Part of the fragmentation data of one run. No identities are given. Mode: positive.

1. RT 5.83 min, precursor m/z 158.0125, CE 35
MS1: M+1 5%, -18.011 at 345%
- 50-100%: 58.0654; 71.9995; 111.8861

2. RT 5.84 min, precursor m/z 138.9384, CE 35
- 50-100%: 69.0338; 94.9301; 121.0401

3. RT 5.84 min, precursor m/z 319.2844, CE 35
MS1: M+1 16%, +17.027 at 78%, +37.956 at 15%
- 50-100%: 112.8963
- 20-50%: 59.0495
- 5-20%: 65.0000; 66.0096; 94.9300; 96.8553; 113.8502; 192.0352; 263.1992; 288.3508; 289.2119; 316.7075

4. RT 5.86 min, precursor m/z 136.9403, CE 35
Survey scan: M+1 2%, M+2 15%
- 50-100%: 100.0771; 119.0355; 121.0841; 126.1565

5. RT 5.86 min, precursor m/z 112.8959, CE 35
- 50-100%: 50.5766; 52.7095; 57.2684; 57.6104; 60.6764; 71.3012; 85.7931; 103.3129; 112.8960

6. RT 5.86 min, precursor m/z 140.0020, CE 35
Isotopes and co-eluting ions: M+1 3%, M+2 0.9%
- 50-100%: 57.0106; 57.0904; 69.0337; 71.3781; 80.8239; 92.1706; 106.4791; 108.5530; 123.0822

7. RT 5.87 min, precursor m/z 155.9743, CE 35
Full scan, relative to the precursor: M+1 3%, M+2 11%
- 50-100%: 114.0917
- 20-50%: 59.0606; 104.9981; 121.0992

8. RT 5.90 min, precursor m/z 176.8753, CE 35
- 50-100%: 176.8760
- 20-50%: 50.9970; 53.4984; 57.2807; 58.3944; 58.6162; 61.2521; 62.0696; 68.3275; 73.3062; 74.7109; 78.7671; 107.7814

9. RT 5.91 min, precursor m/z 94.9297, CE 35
- 50-100%: 53.9451; 53.9977; 82.9600

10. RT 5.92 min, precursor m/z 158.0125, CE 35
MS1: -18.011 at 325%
- 50-100%: 70.0654; 115.8854; 119.0899

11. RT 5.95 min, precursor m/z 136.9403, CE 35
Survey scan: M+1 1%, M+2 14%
- 50-100%: 69.9136; 81.0704; 95.0861

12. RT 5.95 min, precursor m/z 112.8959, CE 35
- 50-100%: 112.8961
- 20-50%: 70.8849

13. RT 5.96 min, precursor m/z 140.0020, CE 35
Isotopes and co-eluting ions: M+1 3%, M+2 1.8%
- 50-100%: 81.0452
- 5-20%: 54.0340; 82.0485; 122.0718

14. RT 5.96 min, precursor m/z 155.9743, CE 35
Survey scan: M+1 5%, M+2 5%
- 50-100%: 114.0918
- 20-50%: 60.3611; 62.3912; 62.9563; 74.1524; 82.4779; 89.4112; 95.6807; 96.0811; 96.4258; 98.2478; 99.6080; 109.4130; 120.2128; 130.5780; 139.5805

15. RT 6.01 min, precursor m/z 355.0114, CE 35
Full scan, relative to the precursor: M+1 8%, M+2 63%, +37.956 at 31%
- 50-100%: 355.0126
- 20-50%: 143.0822; 160.0610; 309.0065
- 5-20%: 97.9065; 103.0754; 122.8737; 132.0659; 201.0865; 247.0923; 294.9925; 324.8051

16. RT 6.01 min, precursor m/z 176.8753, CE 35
- 50-100%: 118.0868; 173.5472; 176.8759
- 20-50%: 52.1587; 72.4443; 86.1271; 88.8903; 103.3794; 152.4282

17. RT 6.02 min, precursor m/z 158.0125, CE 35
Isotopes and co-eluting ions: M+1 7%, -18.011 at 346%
- 50-100%: 58.0654; 60.9521; 83.0570; 111.0559; 118.8688

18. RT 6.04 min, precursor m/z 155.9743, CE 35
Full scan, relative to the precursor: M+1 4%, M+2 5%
- 50-100%: 114.0916
- 20-50%: 73.1024; 110.0717; 136.8849; 139.8254

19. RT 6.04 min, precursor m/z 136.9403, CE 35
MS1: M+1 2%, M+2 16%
- 50-100%: 81.0701; 82.0628; 108.1252; 119.0357; 126.9545

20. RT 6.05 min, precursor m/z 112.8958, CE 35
- 50-100%: 54.3736; 56.4656; 58.4663; 65.1431; 67.4057; 70.0656; 71.1835; 73.3814; 87.4322; 106.5682

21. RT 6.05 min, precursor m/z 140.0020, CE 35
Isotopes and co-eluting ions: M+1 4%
- 50-100%: 56.9942; 65.9749; 67.0902; 110.1261

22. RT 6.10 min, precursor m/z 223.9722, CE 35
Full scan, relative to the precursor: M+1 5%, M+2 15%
- 50-100%: 56.8193; 67.8513; 79.6954; 91.0544; 91.9932; 150.0317; 153.3607; 201.3153

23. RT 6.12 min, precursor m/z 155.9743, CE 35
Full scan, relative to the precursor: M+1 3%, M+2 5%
- 50-100%: 110.0719; 114.0919
- 20-50%: 60.4373; 66.4799; 83.0609; 93.4065; 99.8190; 132.2549

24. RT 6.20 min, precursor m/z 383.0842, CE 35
- 50-100%: 383.0800
- 5-20%: 89.9632; 124.0731; 207.9697; 292.1117

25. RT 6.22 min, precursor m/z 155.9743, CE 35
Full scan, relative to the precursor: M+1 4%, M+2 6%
- 50-100%: 110.0717; 114.0917
- 20-50%: 83.0893; 120.9755

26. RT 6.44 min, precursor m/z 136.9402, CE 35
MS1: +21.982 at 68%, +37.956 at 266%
- 50-100%: 74.0705; 76.9054; 81.0702; 119.0358; 119.0485
- 20-50%: 56.9217; 63.9992; 73.0799; 106.9506; 130.9696; 133.9834

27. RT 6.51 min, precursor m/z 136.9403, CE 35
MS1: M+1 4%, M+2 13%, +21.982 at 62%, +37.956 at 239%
- 50-100%: 91.0547; 119.0358

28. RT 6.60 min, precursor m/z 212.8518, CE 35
- 50-100%: 212.8530
- 5-20%: 84.0812; 98.9897; 188.8505

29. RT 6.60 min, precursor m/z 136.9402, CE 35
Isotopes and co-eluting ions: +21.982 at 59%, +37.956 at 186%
- 50-100%: 81.0702; 119.0355
- 20-50%: 57.9599; 80.9828

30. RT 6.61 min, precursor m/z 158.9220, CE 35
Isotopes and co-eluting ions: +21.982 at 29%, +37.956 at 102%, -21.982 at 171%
- 50-100%: 53.2605; 53.8203; 54.9073; 72.0811; 74.6814; 93.1890; 122.5076

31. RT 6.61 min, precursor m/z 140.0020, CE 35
- 50-100%: 51.9638; 69.0338; 98.9845; 115.0735

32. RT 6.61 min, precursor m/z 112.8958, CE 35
- 50-100%: 63.9852; 69.1035; 90.0926; 91.9956; 112.8962

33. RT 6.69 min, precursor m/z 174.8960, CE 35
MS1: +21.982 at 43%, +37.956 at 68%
- 50-100%: 100.0762
- 5-20%: 64.9645; 71.0988; 108.1322

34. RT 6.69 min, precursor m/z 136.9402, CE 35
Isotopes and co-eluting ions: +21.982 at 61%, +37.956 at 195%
- 50-100%: 56.0154; 65.8861; 66.9001; 68.9754; 81.0703; 119.0357

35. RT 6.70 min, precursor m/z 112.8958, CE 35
- 50-100%: 50.9915; 55.0595; 56.9079; 58.0216; 63.0612; 65.0852; 70.0654; 72.8953; 76.8708; 79.9972; 86.8716; 92.8711; 94.9654; 95.8912; 96.9625; 101.1038; 102.8835; 108.1024

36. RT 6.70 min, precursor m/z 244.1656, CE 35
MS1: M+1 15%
- 50-100%: 58.0654; 112.8960
- 20-50%: 72.9664; 82.1104; 149.9777

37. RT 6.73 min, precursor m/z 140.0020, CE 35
- 50-100%: 53.9098; 69.0338; 84.0402; 112.0408

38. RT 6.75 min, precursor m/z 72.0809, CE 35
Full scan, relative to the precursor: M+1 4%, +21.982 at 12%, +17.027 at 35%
- 50-100%: 72.0813
- 5-20%: 50.7136; 51.0446; 54.9374; 56.7672; 59.8032; 63.4216; 69.8293; 70.3017

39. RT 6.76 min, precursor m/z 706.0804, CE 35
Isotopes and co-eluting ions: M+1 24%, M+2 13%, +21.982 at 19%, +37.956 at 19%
- 50-100%: 156.8860; 423.9835
- 20-50%: 228.9066; 359.0198
- 5-20%: 150.1615; 174.8963; 176.8755; 213.8809; 224.2271; 277.3206; 341.0055; 408.6675; 498.8484; 503.9502; 547.3264; 575.9724; 688.0773; 706.0831

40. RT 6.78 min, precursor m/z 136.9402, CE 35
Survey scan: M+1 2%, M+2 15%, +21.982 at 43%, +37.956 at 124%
- 50-100%: 119.0360
- 20-50%: 79.0548; 81.0706; 82.1116; 104.1005

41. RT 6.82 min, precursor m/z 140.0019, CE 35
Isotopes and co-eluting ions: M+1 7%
- 50-100%: 52.9691; 69.0338; 121.0863

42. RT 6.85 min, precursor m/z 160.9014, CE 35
- 50-100%: 50.0596; 54.0319; 72.0809; 79.1098; 160.9017

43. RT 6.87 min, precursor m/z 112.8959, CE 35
- 50-100%: 51.1602; 54.0592; 59.8250; 62.3357; 65.3298

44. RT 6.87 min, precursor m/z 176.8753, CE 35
- 50-100%: 176.8761
- 20-50%: 51.2144; 69.6463; 75.4669; 77.4146; 88.0439; 89.1388; 93.1465; 119.5256; 125.1153; 147.5173; 173.5349
- 5-20%: 80.2841; 89.3146

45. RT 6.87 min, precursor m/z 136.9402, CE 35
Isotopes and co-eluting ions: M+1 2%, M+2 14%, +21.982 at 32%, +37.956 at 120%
- 50-100%: 81.0702; 119.0355
- 20-50%: 67.9808

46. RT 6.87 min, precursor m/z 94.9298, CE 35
- 50-100%: 50.7922; 69.4020; 85.7275; 86.6389; 91.3915; 94.9300

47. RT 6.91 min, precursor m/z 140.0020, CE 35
- 50-100%: 53.7396; 59.1801; 60.3211; 69.0338; 78.3038; 113.4171
- 20-50%: 88.1465

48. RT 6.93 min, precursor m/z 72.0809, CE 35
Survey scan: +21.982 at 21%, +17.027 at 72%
- 50-100%: 72.0812
- 5-20%: 67.0353

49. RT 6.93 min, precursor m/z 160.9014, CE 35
- 50-100%: 160.9020
- 20-50%: 50.5352; 55.1035; 56.0620; 56.1720; 58.1399; 60.8236; 67.7962; 69.1927; 71.2782; 74.0643; 82.5099; 84.3262

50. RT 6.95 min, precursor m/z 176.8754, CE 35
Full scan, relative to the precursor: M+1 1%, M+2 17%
- 50-100%: 176.8761
- 5-20%: 173.5362
- 0-5%: 54.9910; 56.7355; 59.4994; 76.8538; 77.5053; 80.4446; 82.1894; 89.4043; 93.5736; 93.8034; 98.0993; 103.1462; 104.7220; 147.4124; 159.4440; 161.7139

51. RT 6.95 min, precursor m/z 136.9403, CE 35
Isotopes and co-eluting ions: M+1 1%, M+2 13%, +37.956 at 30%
- 50-100%: 119.0359
- 20-50%: 63.0834; 81.0705

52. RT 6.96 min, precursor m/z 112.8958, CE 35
- 50-100%: 112.8961
- 20-50%: 60.7152; 74.9110; 88.3805; 101.8135; 108.7634

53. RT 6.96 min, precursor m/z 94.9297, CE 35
- 50-100%: 94.9301
- 20-50%: 56.0511
- 5-20%: 89.0110

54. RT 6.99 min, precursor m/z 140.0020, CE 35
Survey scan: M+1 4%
- 50-100%: 69.0338; 90.0168; 93.0703; 116.9143

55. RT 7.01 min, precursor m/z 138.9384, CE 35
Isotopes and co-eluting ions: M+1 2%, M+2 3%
- 50-100%: 94.9301
- 5-20%: 69.0338
- 0-5%: 52.0556; 76.8959; 81.0535; 87.0072

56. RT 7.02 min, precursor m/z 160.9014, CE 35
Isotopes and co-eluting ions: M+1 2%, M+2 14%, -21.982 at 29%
- 50-100%: 160.9019
- 5-20%: 76.8900; 126.9013

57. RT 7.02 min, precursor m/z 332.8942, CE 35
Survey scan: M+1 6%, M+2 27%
- 50-100%: 136.9410
- 0-5%: 234.9182

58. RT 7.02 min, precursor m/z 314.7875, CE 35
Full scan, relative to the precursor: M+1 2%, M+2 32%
- 50-100%: 176.8760
- 5-20%: 178.8740
- 0-5%: 96.9281; 152.9903; 183.8253; 252.1728; 261.8459

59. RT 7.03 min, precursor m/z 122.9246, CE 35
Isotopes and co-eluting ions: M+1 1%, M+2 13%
- 50-100%: 80.0499
- 20-50%: 63.0627; 65.0202

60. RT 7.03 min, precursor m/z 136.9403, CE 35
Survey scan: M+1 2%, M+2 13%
- 50-100%: 81.0701; 88.9153; 95.0857; 136.9402
- 20-50%: 119.9402

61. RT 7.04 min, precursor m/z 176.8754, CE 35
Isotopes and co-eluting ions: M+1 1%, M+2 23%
- 50-100%: 176.8762

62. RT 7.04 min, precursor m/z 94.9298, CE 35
- 50-100%: 94.9302
- 0-5%: 50.4425; 57.7444; 68.2136; 69.3662; 75.8250; 80.3343; 86.4514

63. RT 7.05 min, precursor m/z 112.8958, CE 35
- 50-100%: 112.8962
- 5-20%: 50.6900; 54.3284; 59.0364; 63.7870; 68.1193; 68.1793; 83.8214; 88.2888; 100.1664

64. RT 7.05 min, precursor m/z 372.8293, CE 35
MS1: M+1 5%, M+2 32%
- 50-100%: 176.8761

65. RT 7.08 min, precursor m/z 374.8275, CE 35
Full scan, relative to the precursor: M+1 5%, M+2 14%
- 50-100%: 176.8761
- 20-50%: 178.8741
- 0-5%: 94.9300

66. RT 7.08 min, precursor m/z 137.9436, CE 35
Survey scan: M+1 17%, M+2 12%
- 50-100%: 50.6729; 52.1672; 67.3259; 68.4848; 82.9964; 109.1631; 120.8221

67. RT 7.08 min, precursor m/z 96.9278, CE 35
- 50-100%: 96.9284
- 5-20%: 50.8655; 51.2558; 53.7094; 56.3145; 76.9370; 82.2823; 83.7084

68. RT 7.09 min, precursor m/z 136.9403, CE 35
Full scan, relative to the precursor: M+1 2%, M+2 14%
- 50-100%: 64.3072; 64.4822; 81.2550; 94.2314; 95.4668

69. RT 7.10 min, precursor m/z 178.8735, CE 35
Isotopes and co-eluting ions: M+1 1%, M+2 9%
- 50-100%: 178.8741
- 0-5%: 60.0755; 83.0947; 96.9222; 158.8696

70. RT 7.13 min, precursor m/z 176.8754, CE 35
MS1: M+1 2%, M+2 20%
- 50-100%: 176.8759
- 20-50%: 51.3313; 51.5443; 59.5573; 77.2674; 78.5495; 81.2983; 94.9302; 107.9260; 139.5338; 140.6533; 142.5569; 173.5344

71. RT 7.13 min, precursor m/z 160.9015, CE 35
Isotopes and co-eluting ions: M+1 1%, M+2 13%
- 50-100%: 160.9022
- 20-50%: 78.9561
- 5-20%: 61.7483; 62.1733; 132.1065

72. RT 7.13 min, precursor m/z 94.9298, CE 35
- 50-100%: 51.1673; 89.7259; 94.9300

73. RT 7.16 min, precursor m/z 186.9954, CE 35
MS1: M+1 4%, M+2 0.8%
- 50-100%: 104.9929

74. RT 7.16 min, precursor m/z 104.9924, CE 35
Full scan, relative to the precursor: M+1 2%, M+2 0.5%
- 50-100%: 64.0162; 104.9927
- 20-50%: 62.9821
- 5-20%: 74.7549

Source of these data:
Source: Vibrio cholerae
Instrument: Thermo Fusion Orbitrap
Material: bacterial cells
Method: hilic pos
Strain: N16961 background
Sample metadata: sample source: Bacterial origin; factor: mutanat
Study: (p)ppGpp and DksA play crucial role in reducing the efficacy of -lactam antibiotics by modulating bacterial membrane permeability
